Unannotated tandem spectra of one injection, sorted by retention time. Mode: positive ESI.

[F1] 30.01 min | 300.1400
123.0217 10
192.1270 8
227.0552 8
241.1010 26
246.3109 13
282.2262 100
282.8969 8

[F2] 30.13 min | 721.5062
443.1897 12
465.2137 17
469.3644 15
533.1915 16
584.9949 29
591.3176 18
595.2722 100
607.4104 16
613.1720 12
633.4211 13
636.2656 35
647.4453 27
657.8558 13
660.5955 13
661.4118 96
662.5187 15
663.3601 39
685.1785 37
694.6238 21
702.8463 55
703.5082 48
704.2700 28

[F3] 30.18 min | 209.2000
139.0440 11
148.9271 100
166.9604 52
182.1815 10
191.1024 81

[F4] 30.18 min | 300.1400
114.1079 7
178.2121 12
226.1280 78
242.0027 35
245.0681 49
259.0598 17
265.3129 29
268.2851 15
282.2949 100
283.0363 34

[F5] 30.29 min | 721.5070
181.0817 27
210.9547 26
357.1454 49
371.1648 100
372.1629 49
373.1191 28
385.1772 43
392.4613 33
462.9961 27
469.1985 39
536.2620 27
595.3381 69
605.3763 35
627.0525 26
694.3483 29

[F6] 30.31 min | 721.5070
371.2503 17
465.3805 21
489.4787 17
505.3203 17
533.4285 29
573.4410 17
585.1523 45
586.1477 21
591.3346 18
595.3277 79
635.4241 18
636.3201 80
647.3843 17
659.6860 16
661.3603 100
663.3275 80
684.9273 29
685.6725 35
687.2981 24
702.8306 84
703.7014 96
704.6302 59

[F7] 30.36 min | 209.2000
139.1562 10
149.0064 100
153.0809 4
167.0115 46
191.0775 78

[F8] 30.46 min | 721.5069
112.0183 32
123.0414 35
192.8880 33
236.1326 31
243.7214 27
287.8409 32
306.3326 36
346.2015 36
357.1460 52
371.1623 100
373.1532 35
385.1817 51
413.7128 33
469.2018 88
480.8700 34
511.8260 36
595.3389 66
679.3848 34

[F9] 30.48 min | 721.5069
373.2402 26
443.0249 19
469.2285 17
479.4029 19
483.0861 17
573.0959 16
585.2892 36
591.2491 18
595.3792 87
617.3260 16
636.1702 59
647.3806 17
661.4705 100
662.6642 26
663.3594 94
675.5949 29
685.6029 26
687.4361 17
694.4796 24
702.8071 51
703.5516 93
704.3984 40

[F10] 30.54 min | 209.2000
139.0879 15
148.9456 90
167.0023 60
182.2036 12
191.0202 100

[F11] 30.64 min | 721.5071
101.0571 29
123.0416 35
220.7845 32
258.0341 33
284.1683 30
371.1637 100
372.1682 41
373.1687 32
410.3655 36
469.1967 62
498.7480 30
536.1465 32
578.4396 29
595.3426 82
605.3684 34
692.3597 37

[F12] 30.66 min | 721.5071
373.0756 22
377.1876 18
443.1217 22
533.3800 26
585.2755 21
586.1385 34
595.3313 84
605.9326 18
607.3635 22
633.0036 17
636.2442 64
647.4617 21
660.3892 32
661.4333 72
662.4914 17
663.5743 40
675.8124 17
685.3442 20
686.7203 18
702.5791 31
703.5637 100
704.4467 42

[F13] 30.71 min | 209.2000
139.1134 12
148.9745 100
166.9499 55
182.0270 8
190.9937 81

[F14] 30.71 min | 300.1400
95.0843 7
114.0835 7
130.0250 6
135.0605 5
150.9168 6
152.1217 15
203.7716 27
242.1785 12
254.1647 13
272.1150 27
282.2057 35
283.2639 100
297.9617 6

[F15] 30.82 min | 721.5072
104.1338 31
111.0695 36
123.0430 39
142.9916 27
185.2247 31
357.1466 76
371.1628 66
372.1747 42
373.1831 32
416.7987 37
473.9928 42
595.3395 100
606.3674 39
665.4213 31

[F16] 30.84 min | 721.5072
325.1068 6
373.1292 7
469.0715 7
549.4381 8
551.9871 6
559.4161 8
585.0275 11
586.1302 8
595.3037 43
636.3488 29
637.0490 11
645.3395 7
660.8423 11
661.5139 30
662.4568 12
663.3958 20
676.0368 7
685.2471 9
702.5634 26
703.4134 32
704.3568 23
721.5128 100

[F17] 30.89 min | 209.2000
139.0310 15
148.9617 100
166.9584 55
182.1165 13
191.0200 85

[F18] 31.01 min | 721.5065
387.2177 32
397.2737 14
533.2568 20
537.2649 19
545.2208 21
555.3784 18
585.0844 42
586.0547 30
594.6740 16
595.3364 69
605.2883 21
623.3345 22
635.8361 27
636.6492 35
661.3358 73
662.6012 25
663.4265 36
664.3724 16
675.5767 17
702.7438 59
703.6175 100
704.4441 70

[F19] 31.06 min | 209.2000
100.1248 4
139.0281 13
148.9324 100
166.9964 44
182.1999 13
190.9224 94

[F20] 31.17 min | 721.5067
189.1542 21
281.8805 22
349.2988 26
357.1483 45
371.1610 100
372.1690 50
393.7357 28
469.1979 44
595.3365 40
656.6545 26

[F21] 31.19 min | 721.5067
533.2664 26
563.1382 24
575.5493 14
584.6627 13
585.3923 25
586.1668 18
591.2748 13
595.3801 71
636.2819 41
637.0508 19
643.5973 15
645.5225 19
657.7693 13
660.7961 21
661.5047 66
663.2352 46
664.0947 16
677.5024 16
685.5573 31
702.6375 47
703.5192 100
704.4827 48

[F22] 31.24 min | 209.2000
139.0429 9
148.9441 100
166.9912 54
191.0062 83

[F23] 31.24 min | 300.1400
171.8817 5
185.8337 21
195.0941 20
241.1493 18
244.2709 15
254.2504 33
255.2603 32
258.2468 33
282.2515 100
283.1761 59

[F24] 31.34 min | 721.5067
123.0414 33
181.0845 32
181.9171 24
245.9036 25
343.0567 38
357.1498 57
361.0624 25
371.1627 100
372.1667 35
372.2482 24
413.0556 25
469.1959 50
509.9032 25
541.3793 24
557.7825 36
595.3365 45
627.0558 32
642.3724 30
677.7939 28

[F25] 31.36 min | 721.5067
371.1378 14
387.1276 20
489.3335 16
493.2674 17
533.4175 17
585.1605 25
591.3339 24
595.3595 100
603.7031 13
607.4566 14
633.8259 15
636.3698 78
657.6263 17
661.4710 79
662.8715 23
663.6158 20
685.2972 23
686.5022 18
694.6824 25
702.7839 39
703.6680 97
704.6014 20

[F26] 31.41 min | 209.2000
139.0638 12
148.9453 100
166.9450 64
182.1091 14
191.0017 77

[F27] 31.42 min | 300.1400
96.9515 20
102.0218 17
108.1031 4
139.0202 10
149.9934 17
170.8502 27
211.8424 25
226.0806 13
240.1815 5
243.9752 25
245.1952 23
254.1338 65
256.1078 24
265.0284 19
270.0506 5
282.2288 100
283.2057 21

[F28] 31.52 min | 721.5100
107.9674 40
132.9156 38
191.7958 35
251.2718 33
252.8144 37
316.8268 37
325.9506 40
371.1626 96
372.1648 54
403.7883 33
439.7891 39
469.2020 68
496.9322 34
561.6413 30
595.3375 100
686.0106 35
703.4207 31

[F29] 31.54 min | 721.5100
371.2466 14
373.1993 20
383.0700 14
465.3708 18
493.2694 19
507.2725 13
533.3088 14
585.1566 13
586.0411 20
591.4506 24
595.2619 100
633.6854 14
636.2758 47
643.4709 17
660.9349 23
661.5550 61
662.6379 25
663.4758 26
685.2592 22
703.1640 81
704.0970 55
705.0565 16

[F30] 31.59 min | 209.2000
139.0612 13
148.9995 100
166.9713 54
182.1759 10
190.9896 89

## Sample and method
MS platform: LTQ Velos ETD
Method: LC-MS/MS lipidomics, positive mode
Run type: blank
Title: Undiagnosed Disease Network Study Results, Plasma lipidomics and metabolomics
